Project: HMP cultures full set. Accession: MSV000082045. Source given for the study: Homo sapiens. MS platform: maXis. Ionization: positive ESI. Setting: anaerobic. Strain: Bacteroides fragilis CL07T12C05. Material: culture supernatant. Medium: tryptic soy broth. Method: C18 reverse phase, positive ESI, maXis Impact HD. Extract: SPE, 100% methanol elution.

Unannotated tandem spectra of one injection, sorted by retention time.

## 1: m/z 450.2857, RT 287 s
97.9921 (6)
106.0501 (12)
109.9914 (6)
128.0045 (6)
145.0609 (14)
163.0712 (7)
169.0279 (11)
181.0254 (8)
187.0380 (6)
195.0071 (7)
199.0392 (8)
213.0176 (15)
227.0636 (5)
231.0275 (19)
261.0375 (4)
298.2787 (6)
326.2693 (26)
337.6821 (4)
366.2650 (8)
406.7693 (16)
413.3029 (9)
421.2378 (10)
435.2876 (6)
439.2475 (21)
440.2531 (4)
441.2831 (20)
441.7814 (8)
450.2833 (100)

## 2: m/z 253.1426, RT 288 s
118.9447 (8)
135.1184 (5)
137.0604 (10)
137.0952 (6)
147.0152 (9)
168.9903 (9)
172.0446 (9)
180.1203 (10)
190.0678 (5)
195.0079 (9)
211.1447 (9)
211.9721 (7)
212.2346 (4)
215.0304 (9)
222.1499 (8)
229.0386 (12)
229.1323 (4)
234.1171 (9)
235.1341 (45)
236.1316 (6)
244.1392 (100)
246.1677 (7)
253.1427 (31)

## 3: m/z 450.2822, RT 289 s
108.0489 (13)
123.9946 (17)
128.0312 (30)
161.0633 (20)
163.0651 (23)
173.0930 (13)
189.0173 (16)
199.0510 (17)
217.0480 (15)
240.9839 (15)
260.1858 (22)
275.0755 (13)
283.1367 (15)
301.2050 (14)
301.2744 (14)
306.0674 (20)
326.2714 (46)
333.0607 (16)
368.2142 (17)
376.2601 (15)
402.2157 (19)
406.7712 (65)
413.3036 (18)
425.2231 (24)
426.1402 (16)
440.7366 (15)
441.7967 (33)
450.2841 (100)

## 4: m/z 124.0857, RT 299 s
84.9600 (11)
110.0131 (11)
116.9721 (18)
124.0854 (100)

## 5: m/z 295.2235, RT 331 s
81.0710 (8)
97.0999 (11)
110.0699 (9)
115.9611 (9)
120.0809 (8)
125.9930 (9)
182.1438 (10)
197.1290 (8)
199.0006 (7)
216.0410 (8)
223.1013 (9)
229.9880 (8)
259.0817 (11)
266.1587 (9)
267.1456 (8)
269.1445 (4)
269.1883 (9)
271.1077 (6)
272.0915 (9)
273.1365 (5)
274.0994 (6)
274.1380 (10)
276.1004 (12)
289.1108 (12)
293.2085 (9)
293.2475 (7)
295.2238 (100)

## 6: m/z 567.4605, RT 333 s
293.1772 (8)
295.2253 (100)
296.2265 (19)
301.2213 (4)
311.1884 (10)
371.2110 (6)

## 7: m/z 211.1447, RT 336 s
86.1008 (14)
97.9926 (6)
98.0604 (13)
100.0769 (3)
122.0728 (4)
124.0943 (5)
130.9321 (4)
139.1323 (3)
154.0742 (7)
155.1572 (9)
156.1577 (4)
157.0956 (5)
160.9895 (3)
177.0877 (7)
183.1491 (7)
184.1618 (5)
199.0658 (5)
211.1456 (100)

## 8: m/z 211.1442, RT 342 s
84.0327 (2)
86.0938 (6)
87.0802 (3)
98.0595 (16)
114.0909 (10)
125.9865 (2)
137.0956 (4)
138.1027 (3)
138.1218 (2)
152.1381 (2)
154.0739 (6)
155.1554 (10)
176.1218 (4)
183.1246 (2)
183.1450 (8)
184.1535 (2)
190.0882 (4)
193.1597 (3)
194.1177 (5)
211.1457 (100)

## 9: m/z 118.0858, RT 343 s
104.9319 (4)
118.0861 (100)

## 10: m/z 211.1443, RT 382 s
86.0728 (3)
86.0988 (11)
87.9447 (4)
98.0602 (15)
114.0913 (4)
121.0786 (6)
136.1192 (5)
137.0673 (2)
138.1187 (3)
146.9907 (4)
153.1138 (3)
154.0769 (4)
154.1268 (3)
155.1439 (2)
168.1032 (2)
175.0621 (3)
183.1452 (4)
183.9234 (3)
184.0450 (4)
211.1470 (100)

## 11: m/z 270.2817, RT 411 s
146.0711 (6)
170.1573 (9)
185.0195 (5)
188.9174 (11)
211.0510 (5)
211.1421 (6)
252.2408 (6)
258.9995 (6)
268.2643 (6)
270.2789 (100)

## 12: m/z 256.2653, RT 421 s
82.0650 (6)
97.0845 (5)
98.0980 (6)
125.1299 (8)
170.9252 (8)
173.0911 (8)
179.1187 (8)
195.1336 (7)
197.1387 (6)
215.8875 (10)
233.8996 (7)
251.9124 (11)
256.2659 (100)

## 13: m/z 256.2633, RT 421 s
85.1013 (14)
115.9658 (6)
116.0746 (10)
125.1329 (6)
130.0489 (4)
136.0494 (6)
139.9896 (5)
141.0681 (6)
171.0965 (9)
177.9857 (8)
192.1430 (5)
194.8629 (6)
203.1131 (12)
213.2445 (6)
233.1990 (5)
233.9013 (7)
235.8961 (6)
238.2495 (7)
247.9280 (6)
249.9098 (10)
256.2659 (100)

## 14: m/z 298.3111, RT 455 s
83.0846 (9)
138.0545 (6)
140.9473 (3)
177.1498 (7)
197.0832 (5)
215.8993 (5)
233.9076 (13)
234.8795 (4)
239.2119 (5)
243.0292 (6)
250.1796 (4)
251.9010 (6)
257.2494 (11)
296.2598 (6)
298.3126 (100)

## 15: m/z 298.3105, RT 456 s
86.0974 (5)
115.9637 (15)
120.0771 (12)
130.1263 (13)
145.0491 (9)
164.9853 (12)
170.1103 (9)
184.8933 (13)
213.8396 (5)
217.8906 (8)
218.8585 (13)
226.1450 (13)
233.9020 (14)
234.8979 (9)
235.8996 (8)
251.0695 (5)
252.8760 (9)
254.2836 (9)
257.2336 (10)
274.9853 (9)
298.3127 (100)

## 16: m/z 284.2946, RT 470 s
77.0042 (9)
84.0775 (9)
92.9475 (4)
109.0304 (6)
115.9634 (3)
136.1144 (5)
142.0459 (5)
177.1650 (4)
202.8940 (4)
215.8938 (4)
224.1004 (7)
228.2223 (9)
228.8728 (5)
230.8829 (6)
232.9007 (6)
233.8966 (4)
242.1251 (4)
243.8781 (10)
256.8897 (6)
258.1462 (7)
260.8604 (6)
261.8903 (28)
265.1443 (7)
279.9079 (5)
284.2973 (100)

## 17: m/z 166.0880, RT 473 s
103.0535 (14)
107.0488 (14)
120.0809 (100)
124.0868 (49)
124.1220 (14)
126.0660 (12)
130.9525 (12)
131.0507 (5)
147.0921 (8)
148.0867 (10)

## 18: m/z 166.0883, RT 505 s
95.0831 (5)
96.0426 (5)
103.0559 (10)
107.0448 (9)
120.0438 (6)
120.0813 (100)
121.0826 (8)
124.0639 (9)
124.0872 (15)
125.0748 (14)
131.0420 (5)
148.0771 (5)
149.0507 (6)
149.1248 (6)
150.0520 (5)

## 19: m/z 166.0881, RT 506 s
120.0808 (100)
124.0834 (13)
131.0611 (5)
148.0868 (9)
149.0624 (8)
150.0591 (5)
166.0878 (20)

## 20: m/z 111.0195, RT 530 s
78.9982 (82)
83.9972 (16)
88.0024 (58)
88.0430 (15)
89.0037 (15)
97.0083 (100)
98.9921 (14)
106.0168 (18)
111.0201 (18)

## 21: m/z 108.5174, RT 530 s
108.0687 (57)
108.0808 (100)

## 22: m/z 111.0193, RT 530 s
78.9992 (43)
79.9966 (5)
83.9976 (30)
88.0038 (100)
97.0101 (73)
98.0152 (14)
106.0136 (86)
107.0123 (15)

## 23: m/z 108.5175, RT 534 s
108.0790 (100)

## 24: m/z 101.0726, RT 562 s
85.0900 (6)
98.0089 (15)
101.0719 (100)

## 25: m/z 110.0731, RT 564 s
79.0009 (18)
79.9977 (15)
83.0624 (6)
88.0071 (24)
93.0036 (9)
97.0132 (25)
101.0145 (9)
110.0718 (100)

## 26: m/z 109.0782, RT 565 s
88.0056 (18)
92.0499 (3)
93.0461 (3)
100.0142 (6)
109.0781 (100)

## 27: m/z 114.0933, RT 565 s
89.9986 (8)
91.0057 (10)
96.0584 (10)
99.0040 (9)
114.0928 (100)

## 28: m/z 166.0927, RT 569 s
83.0595 (16)
84.0841 (4)
103.0616 (7)
109.0808 (11)
120.0832 (100)
121.0852 (10)
124.0885 (35)
125.0815 (19)
131.0558 (4)
138.1042 (4)
139.0913 (5)
148.0896 (8)
149.0812 (8)
149.1036 (4)

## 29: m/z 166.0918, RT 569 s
82.0669 (5)
84.0828 (4)
92.9634 (4)
93.0695 (5)
99.0606 (4)
106.0689 (10)
120.0835 (100)
124.0754 (14)
124.0889 (24)
125.0830 (20)
125.9658 (4)
126.1058 (6)
127.0900 (6)
131.0484 (9)
139.1139 (5)
148.0926 (5)
149.0625 (12)
149.0942 (5)

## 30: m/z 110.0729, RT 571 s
88.0056 (52)
93.0057 (10)
94.0630 (6)
98.0091 (9)
110.0727 (100)

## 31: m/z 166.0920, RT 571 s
83.0604 (5)
107.0539 (5)
120.0537 (6)
120.0843 (100)
123.0942 (5)
124.0912 (13)
125.0737 (6)
131.0535 (5)
132.0722 (5)
138.0891 (5)
148.0903 (19)
149.0572 (4)

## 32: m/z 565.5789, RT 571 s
281.3021 (17)
282.2850 (86)
283.2859 (22)
299.3094 (26)
300.3198 (6)
309.3312 (27)
310.3186 (100)
311.3181 (25)
327.3442 (37)
328.3445 (4)
565.5803 (45)

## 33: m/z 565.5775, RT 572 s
281.3001 (34)
282.2849 (91)
283.2881 (18)
299.3122 (57)
300.3144 (10)
309.3330 (34)
310.3164 (90)
311.3203 (22)
327.3438 (63)
328.3485 (9)
547.5684 (5)
565.5782 (100)

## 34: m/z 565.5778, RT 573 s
281.3014 (27)
282.2855 (100)
283.2891 (16)
299.3119 (55)
300.3147 (12)
309.3327 (30)
310.3165 (86)
311.3202 (20)
327.3441 (55)
328.3460 (12)
565.5778 (95)

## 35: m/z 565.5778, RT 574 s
281.3009 (34)
282.2850 (100)
283.2890 (17)
299.3115 (59)
300.3140 (9)
309.3331 (27)
310.3182 (95)
311.3197 (22)
327.3434 (52)
328.3464 (10)
565.5775 (90)

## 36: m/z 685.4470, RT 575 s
101.0747 (1)
122.0966 (2)
159.0276 (1)
165.0201 (1)
185.0883 (1)
191.1023 (1)
209.0746 (1)
244.1254 (1)
253.1096 (1)
271.1271 (1)
282.1104 (1)
309.1414 (1)
347.1501 (1)
350.9749 (1)
352.1646 (1)
354.2141 (1)
439.2134 (1)
490.4660 (1)
495.2767 (1)
514.9611 (1)
515.2717 (1)
645.0389 (1)
651.5956 (1)
663.8373 (1)
665.4832 (2)
669.6650 (1)
683.4404 (1)
685.4489 (100)

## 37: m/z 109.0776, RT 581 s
79.0060 (9)
80.9413 (4)
92.0493 (5)
97.0131 (8)
109.0774 (100)

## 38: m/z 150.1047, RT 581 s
80.9463 (5)
82.0540 (11)
82.0666 (10)
106.0658 (8)
108.0582 (11)
109.0824 (10)
110.0460 (12)
110.0622 (11)
110.0784 (17)
116.9717 (11)
123.0937 (14)
124.0944 (8)
133.0725 (6)
135.1062 (10)
136.1041 (13)
150.1045 (100)

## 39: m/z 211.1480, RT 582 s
83.0873 (7)
86.0960 (8)
114.0898 (8)
126.0836 (8)
130.0890 (8)
136.0740 (5)
143.0957 (7)
152.0619 (8)
153.1685 (9)
155.0748 (9)
164.0766 (9)
170.1965 (6)
183.1526 (5)
211.1476 (100)

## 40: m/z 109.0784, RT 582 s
78.9965 (10)
82.0669 (9)
88.0067 (8)
109.0787 (100)

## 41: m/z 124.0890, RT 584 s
80.0509 (1)
83.0627 (2)
84.0665 (1)
106.0809 (1)
107.0586 (1)
108.0479 (1)
124.0890 (100)

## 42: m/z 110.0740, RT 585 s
84.9922 (6)
88.0047 (29)
96.0129 (6)
97.0116 (16)
106.0180 (5)
110.0729 (100)

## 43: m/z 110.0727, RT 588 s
83.9993 (12)
84.0401 (6)
88.0056 (10)
93.0489 (11)
97.0116 (14)
110.0729 (100)

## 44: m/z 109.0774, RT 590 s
78.0003 (12)
79.0012 (11)
88.0069 (12)
96.0114 (13)
109.0772 (100)

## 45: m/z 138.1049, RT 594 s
94.0534 (6)
97.0760 (18)
97.8694 (6)
98.0620 (6)
99.0960 (6)
109.0833 (3)
110.0643 (7)
110.0774 (9)
110.0986 (5)
138.1051 (100)

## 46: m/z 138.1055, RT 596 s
94.0450 (6)
97.0787 (11)
119.0314 (6)
122.0820 (6)
138.1054 (100)

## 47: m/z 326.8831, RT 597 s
84.0916 (12)
90.9788 (100)
91.9785 (8)
92.9860 (8)
93.0763 (8)
107.9699 (20)
137.0554 (7)
158.9689 (24)
159.9718 (8)
163.0620 (7)
164.9255 (8)
173.0859 (18)
229.1583 (8)
235.8994 (5)
241.0962 (16)
242.1283 (11)
281.8967 (7)
284.8116 (14)
284.8391 (10)
285.0472 (8)
297.0812 (15)
309.2684 (13)
310.1387 (12)
325.1592 (16)
325.2159 (7)

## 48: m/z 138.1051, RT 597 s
80.0542 (7)
107.0477 (7)
109.0724 (4)
110.0612 (9)
110.0826 (7)
111.0726 (5)
112.0403 (6)
120.0576 (7)
120.0801 (8)
122.0934 (5)
124.0658 (5)
138.1041 (100)

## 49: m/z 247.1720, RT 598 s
80.9494 (7)
83.0630 (5)
107.9643 (5)
116.0706 (7)
123.0907 (4)
124.0884 (100)
125.1040 (6)
132.0577 (6)
136.0641 (7)
147.0914 (9)
148.0887 (17)
150.1152 (5)
152.0855 (8)
165.1130 (15)
183.0972 (4)
189.1458 (5)
191.0946 (5)
203.1265 (7)
206.1388 (11)
228.0602 (5)
228.9790 (4)

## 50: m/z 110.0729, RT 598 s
92.0490 (4)
110.0737 (100)

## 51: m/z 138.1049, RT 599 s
80.0530 (6)
93.0716 (7)
95.0674 (5)
96.0826 (11)
97.0764 (12)
105.9862 (3)
108.0838 (4)
110.0877 (11)
112.0634 (6)
121.0536 (7)
121.0797 (7)
122.0648 (5)
122.1052 (6)
123.9521 (5)
138.1060 (100)

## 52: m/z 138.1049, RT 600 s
80.0506 (4)
94.0673 (3)
95.0615 (3)
96.0654 (8)
97.0783 (3)
98.0624 (3)
99.0772 (4)
106.0678 (4)
111.0819 (4)
122.0869 (9)
138.1048 (100)

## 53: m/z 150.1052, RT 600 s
82.9474 (4)
94.0696 (8)
95.0747 (6)
110.0730 (6)
119.0389 (7)
122.0849 (5)
123.0880 (3)
132.0517 (4)
133.0818 (9)
134.0690 (5)
139.0670 (7)
148.0966 (4)
150.1047 (100)

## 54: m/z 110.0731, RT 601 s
93.0456 (3)
97.0103 (4)
110.0730 (100)
